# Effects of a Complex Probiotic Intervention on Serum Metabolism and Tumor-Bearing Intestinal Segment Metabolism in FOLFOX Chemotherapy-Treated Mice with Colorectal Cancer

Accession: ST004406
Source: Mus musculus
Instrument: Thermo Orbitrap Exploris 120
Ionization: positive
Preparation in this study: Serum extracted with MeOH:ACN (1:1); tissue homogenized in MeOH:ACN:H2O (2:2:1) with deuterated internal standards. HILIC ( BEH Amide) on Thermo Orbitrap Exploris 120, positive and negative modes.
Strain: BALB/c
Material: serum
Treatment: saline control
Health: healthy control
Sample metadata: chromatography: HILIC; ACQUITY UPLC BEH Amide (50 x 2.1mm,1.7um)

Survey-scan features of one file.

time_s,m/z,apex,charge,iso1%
51,519.405,5.7e5,1,28
51,820.644,1.8e5,1,57
51,536.431,1.8e5,-,-
51,319.227,1.5e5,-,-
51,301.216,1.5e5,-,-
51,541.387,1.3e5,-,-
51,628.538,1.3e5,-,-
51,388.269,1.1e5,-,-
51,253.143,1.0e5,-,-
51,221.154,9.2e4,-,-
51,477.394,9.0e4,-,-
51,171.075,7.4e4,-,-
51,237.149,5.6e5,-,-
51,333.206,1.6e5,-,-
51,377.230,1.4e5,-,-
51,289.183,1.3e5,-,-
51,327.202,8.7e4,-,-
51,814.537,8.0e4,-,-
51,113.107,7.9e4,-,-
52,175.083,2.0e6,1,5
52,197.065,1.8e6,1,6
52,103.050,7.5e5,-,-
52,85.040,2.2e5,-,-
52,235.119,2.0e5,-,-
52,132.987,1.3e5,-,-
52,166.050,1.3e5,-,-
52,107.967,9.5e4,-,-
52,810.520,9.5e4,-,-
52,386.161,9.0e4,-,-
52,352.129,8.8e4,-,-
53,144.982,1.0e6,-,-
53,188.201,7.3e5,-,-
53,213.039,4.0e5,-,-
53,115.050,2.9e5,-,-
53,209.023,1.7e5,-,-
53,856.583,1.1e5,-,-
53,350.114,9.6e4,-,-
53,102.066,9.1e4,-,-
53,146.980,4.5e5,-,-
53,786.562,3.6e5,-,-
53,390.156,2.2e5,-,-
53,759.537,2.1e5,-,-
53,174.066,1.7e5,-,-
53,449.363,1.2e5,-,-
53,283.175,1.0e5,-,-
53,179.064,9.0e4,-,-
53,122.060,8.7e4,-,-
53,885.548,8.1e4,-,-
54,140.118,4.3e5,-,-
54,191.077,2.3e5,-,-
54,239.164,2.1e5,-,-
54,311.183,1.9e5,-,-
54,293.113,1.6e5,-,-
54,789.554,1.3e5,-,-
54,88.039,1.1e5,-,-
54,686.439,1.1e5,-,-
54,148.961,9.8e4,-,-
54,193.046,7.9e4,-,-
55,213.059,8.4e5,1,10
55,229.033,3.7e5,-,-
55,393.225,3.4e5,-,-
55,143.082,1.9e5,-,-
55,148.072,1.5e5,-,-
55,788.520,1.1e5,-,-
55,227.994,1.0e5,-,-
55,154.098,1.0e5,-,-
55,238.155,9.8e4,-,-
55,775.442,9.6e4,-,-
55,718.540,8.2e4,-,-
55,161.071,7.7e4,-,-
55,742.576,7.5e4,-,-
55,188.082,2.7e5,-,-
55,491.277,2.7e5,1,25
55,202.217,1.5e5,-,-
55,326.081,1.4e5,-,-
55,850.568,1.1e5,-,-
55,253.064,1.1e5,-,-
55,127.087,9.2e4,-,-
55,311.129,8.8e4,-,-
55,512.307,8.8e4,-,-
55,846.540,8.2e4,-,-
55,362.150,8.1e4,-,-
56,145.076,1.6e6,-,-
56,137.046,7.5e5,-,-
56,750.566,4.4e5,1,42
56,509.288,3.8e5,1,28
56,329.140,3.2e5,-,-
56,258.984,3.0e5,-,-
56,274.958,2.6e5,-,-
56,493.293,2.6e5,-,-
56,472.997,2.1e5,-,-
56,533.287,1.9e5,-,-
56,531.270,1.6e5,-,-
56,479.005,1.1e5,-,-
56,206.093,9.2e4,-,-
56,923.506,8.6e4,-,-
56,88.503,7.8e4,-,-
56,759.224,7.3e4,-,-
57,457.023,7.4e5,1,18
57,441.049,6.1e5,-,-
